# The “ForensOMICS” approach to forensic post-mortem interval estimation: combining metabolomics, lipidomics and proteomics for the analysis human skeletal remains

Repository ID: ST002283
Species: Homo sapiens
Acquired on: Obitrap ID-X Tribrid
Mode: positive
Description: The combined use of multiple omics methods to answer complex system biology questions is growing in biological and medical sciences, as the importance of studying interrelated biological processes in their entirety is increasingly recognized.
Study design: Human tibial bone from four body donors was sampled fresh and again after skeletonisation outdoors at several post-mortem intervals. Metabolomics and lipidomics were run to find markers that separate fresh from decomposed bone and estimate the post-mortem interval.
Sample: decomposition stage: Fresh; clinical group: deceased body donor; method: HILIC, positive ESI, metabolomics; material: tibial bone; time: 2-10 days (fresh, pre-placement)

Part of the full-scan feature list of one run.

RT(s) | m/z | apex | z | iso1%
133 | 270.190 | 1.5e5 | - | -
133 | 544.380 | 1.3e5 | - | -
133 | 580.428 | 1.2e5 | - | -
133 | 483.302 | 9.5e4 | - | -
133 | 904.132 | 9.5e4 | - | -
133 | 100.182 | 9.0e4 | - | -
133 | 900.621 | 7.4e4 | - | -
133 | 109.101 | 6.6e4 | - | -
134 | 314.216 | 2.7e5 | - | -
134 | 807.553 | 1.8e5 | - | -
134 | 297.190 | 1.1e5 | - | -
134 | 428.248 | 7.3e4 | - | -
134 | 261.126 | 8.3e4 | - | -
135 | 342.372 | 2.8e5 | - | -
135 | 494.810 | 2.2e5 | - | -
135 | 601.414 | 2.2e5 | - | -
135 | 284.330 | 1.9e5 | - | -
135 | 608.765 | 1.9e5 | - | -
135 | 616.093 | 1.8e5 | 3 | 105
135 | 287.159 | 1.8e5 | - | -
135 | 544.714 | 1.7e5 | - | -
135 | 186.112 | 1.4e5 | - | -
135 | 309.141 | 1.2e5 | - | -
135 | 394.228 | 1.0e5 | - | -
135 | 877.662 | 7.4e4 | - | -
135 | 269.148 | 7.1e4 | - | -
135 | 270.144 | 2.2e5 | - | -
135 | 139.086 | 1.4e5 | - | -
135 | 808.054 | 1.3e5 | 2 | 82
135 | 255.169 | 1.3e5 | - | -
135 | 409.320 | 1.0e5 | - | -
135 | 203.081 | 9.6e4 | - | -
135 | 156.065 | 8.3e4 | - | -
135 | 348.253 | 6.9e4 | - | -
135 | 200.127 | 6.8e4 | - | -
135 | 258.169 | 6.3e4 | - | -
136 | 114.091 | 4.1e5 | - | -
136 | 358.243 | 3.8e5 | 1 | 23
136 | 257.099 | 2.5e5 | - | -
136 | 437.217 | 2.5e5 | - | -
136 | 688.482 | 2.3e5 | 2 | 67
136 | 710.996 | 1.9e5 | - | -
136 | 443.232 | 1.7e5 | - | -
136 | 592.075 | 1.1e5 | - | -
136 | 267.158 | 9.2e4 | - | -
136 | 630.441 | 8.1e4 | - | -
136 | 652.954 | 8.0e4 | - | -
136 | 241.154 | 6.9e4 | - | -
136 | 319.172 | 6.8e4 | - | -
136 | 223.153 | 3.4e5 | - | -
136 | 286.309 | 1.7e5 | - | -
136 | 217.106 | 1.6e5 | - | -
136 | 829.565 | 1.1e5 | 2 | 99
136 | 696.435 | 1.1e5 | - | -
136 | 559.055 | 1.0e5 | 3 | 149
136 | 481.243 | 9.2e4 | - | -
136 | 467.300 | 9.2e4 | - | -
136 | 102.626 | 6.6e4 | - | -
137 | 402.269 | 2.2e5 | 1 | 37
137 | 117.102 | 1.4e5 | - | -
137 | 599.421 | 1.1e5 | - | -
137 | 674.467 | 1.1e5 | - | -
137 | 851.578 | 9.6e4 | - | -
138 | 240.158 | 3.9e5 | 1 | 17
138 | 599.086 | 3.0e5 | - | -
138 | 732.508 | 2.2e5 | 2 | 72
138 | 638.115 | 1.3e5 | - | -
138 | 573.730 | 1.0e5 | - | -
138 | 267.179 | 8.7e4 | - | -
138 | 144.065 | 7.5e4 | - | -
138 | 523.334 | 6.9e4 | - | -
139 | 228.268 | 3.5e5 | - | -
139 | 631.105 | 1.3e5 | - | -
139 | 606.750 | 1.1e5 | - | -
139 | 423.274 | 6.8e4 | - | -
140 | 574.064 | 1.8e5 | - | -
140 | 327.007 | 1.6e5 | - | -
140 | 329.004 | 1.3e5 | - | -
140 | 721.505 | 1.0e5 | - | -
140 | 527.328 | 9.9e4 | - | -
140 | 419.315 | 7.7e4 | - | -
140 | 222.123 | 7.0e4 | - | -
140 | 135.055 | 6.9e4 | - | -
140 | 110.060 | 6.8e4 | - | -
140 | 149.023 | 6.3e4 | - | -
140 | 557.913 | 4.1e5 | 2 | 34
140 | 776.534 | 3.2e5 | 2 | 98
140 | 643.404 | 3.1e5 | - | -
140 | 533.716 | 3.0e5 | - | -
140 | 836.586 | 2.9e5 | - | -
140 | 513.887 | 2.8e5 | - | -
140 | 665.417 | 2.5e5 | 2 | 100
140 | 860.664 | 2.4e5 | - | -
140 | 992.744 | 2.4e5 | - | -
140 | 696.482 | 2.3e5 | - | -
140 | 646.466 | 2.3e5 | - | -
140 | 356.351 | 2.2e5 | - | -
140 | 588.405 | 2.1e5 | 3 | 59
140 | 446.294 | 2.1e5 | - | -
140 | 709.442 | 2.1e5 | - | -
140 | 608.383 | 2.0e5 | - | -
140 | 754.521 | 1.9e5 | 2 | 120
140 | 395.304 | 1.9e5 | - | -
140 | 889.613 | 1.8e5 | - | -
140 | 816.638 | 1.8e5 | 1 | 69
140 | 252.158 | 1.8e5 | - | -
140 | 660.983 | 1.7e5 | - | -
140 | 832.633 | 1.7e5 | - | -
140 | 753.469 | 1.7e5 | 2 | 61
140 | 567.025 | 1.7e5 | - | -
140 | 772.612 | 1.6e5 | 1 | 63
140 | 727.023 | 1.6e5 | - | -
140 | 718.493 | 1.5e5 | 2 | 101
140 | 684.560 | 1.5e5 | - | -
140 | 682.997 | 1.5e5 | - | -
140 | 226.118 | 1.5e5 | - | -
140 | 708.510 | 1.5e5 | - | -
140 | 728.586 | 1.5e5 | - | -
140 | 215.102 | 1.5e5 | - | -
140 | 687.932 | 1.4e5 | - | -
140 | 491.875 | 1.4e5 | - | -
140 | 555.351 | 1.4e5 | - | -
140 | 508.324 | 1.3e5 | - | -
140 | 640.534 | 1.2e5 | - | -
140 | 873.591 | 1.2e5 | - | -
140 | 478.974 | 1.2e5 | - | -
140 | 469.360 | 1.2e5 | - | -
140 | 526.430 | 1.2e5 | - | -
140 | 149.070 | 1.1e5 | - | -
140 | 740.463 | 1.1e5 | - | -
140 | 775.483 | 1.1e5 | - | -
140 | 390.285 | 1.0e5 | - | -
140 | 219.173 | 9.5e4 | - | -
140 | 401.261 | 8.7e4 | - | -
140 | 820.009 | 8.5e4 | - | -
140 | 500.378 | 8.2e4 | - | -
140 | 713.007 | 7.0e4 | - | -
141 | 798.547 | 3.0e5 | 2 | 51
141 | 904.690 | 2.6e5 | 1 | 65
141 | 621.392 | 1.9e5 | 2 | 72
141 | 788.607 | 1.7e5 | - | -
141 | 690.147 | 1.7e5 | - | -
141 | 740.506 | 1.6e5 | - | -
141 | 616.958 | 1.6e5 | - | -
141 | 652.409 | 1.4e5 | - | -
141 | 675.135 | 1.4e5 | 3 | 109
141 | 762.519 | 1.4e5 | - | -
141 | 503.012 | 1.3e5 | - | -
141 | 682.142 | 1.2e5 | - | -
141 | 949.720 | 1.2e5 | - | -
141 | 744.581 | 1.2e5 | - | -
141 | 977.668 | 1.0e5 | - | -
141 | 553.386 | 8.9e4 | - | -
142 | 244.205 | 2.1e5 | - | -
142 | 173.462 | 3.8e5 | - | -
142 | 501.014 | 1.8e5 | - | -
143 | 681.807 | 2.8e5 | - | -
143 | 564.339 | 1.7e5 | - | -
143 | 301.164 | 9.6e4 | - | -
143 | 568.061 | 7.3e4 | - | -
143 | 258.144 | 6.3e4 | - | -
143 | 552.685 | 1.1e5 | - | -
143 | 344.242 | 9.6e4 | - | -
144 | 273.144 | 3.4e5 | - | -
144 | 227.138 | 3.3e5 | 1 | 12
144 | 285.130 | 1.9e5 | - | -
144 | 213.123 | 1.1e5 | - | -
144 | 523.334 | 7.7e4 | - | -
144 | 199.107 | 7.5e4 | - | -
144 | 672.129 | 3.4e5 | - | -
144 | 977.164 | 1.9e5 | - | -
144 | 999.177 | 1.7e5 | - | -
144 | 295.126 | 1.1e5 | - | -
144 | 273.180 | 9.7e4 | - | -
144 | 255.133 | 7.1e4 | - | -
144 | 582.737 | 7.0e4 | - | -
144 | 597.077 | 7.0e4 | - | -
144 | 537.534 | 6.2e4 | - | -
145 | 326.232 | 9.4e4 | - | -
145 | 282.074 | 1.4e5 | - | -
146 | 215.978 | 2.2e5 | - | -
146 | 711.158 | 2.0e5 | - | -
146 | 174.148 | 1.4e5 | - | -
146 | 250.143 | 1.3e5 | - | -
146 | 725.834 | 1.2e5 | - | -
146 | 559.138 | 1.2e5 | - | -
146 | 861.668 | 9.8e4 | - | -
146 | 611.753 | 8.4e4 | 3 | 79
146 | 668.982 | 8.3e4 | - | -
146 | 632.766 | 8.3e4 | - | -
146 | 319.204 | 7.7e4 | - | -
146 | 596.376 | 7.2e4 | 3 | 85
146 | 354.216 | 1.5e5 | - | -
146 | 558.886 | 1.2e5 | 2 | 110
146 | 268.128 | 7.5e4 | - | -
146 | 372.347 | 6.6e4 | - | -
147 | 607.762 | 2.7e5 | - | -
147 | 225.123 | 2.4e5 | - | -
147 | 687.430 | 2.3e5 | - | -
147 | 570.144 | 1.9e5 | - | -
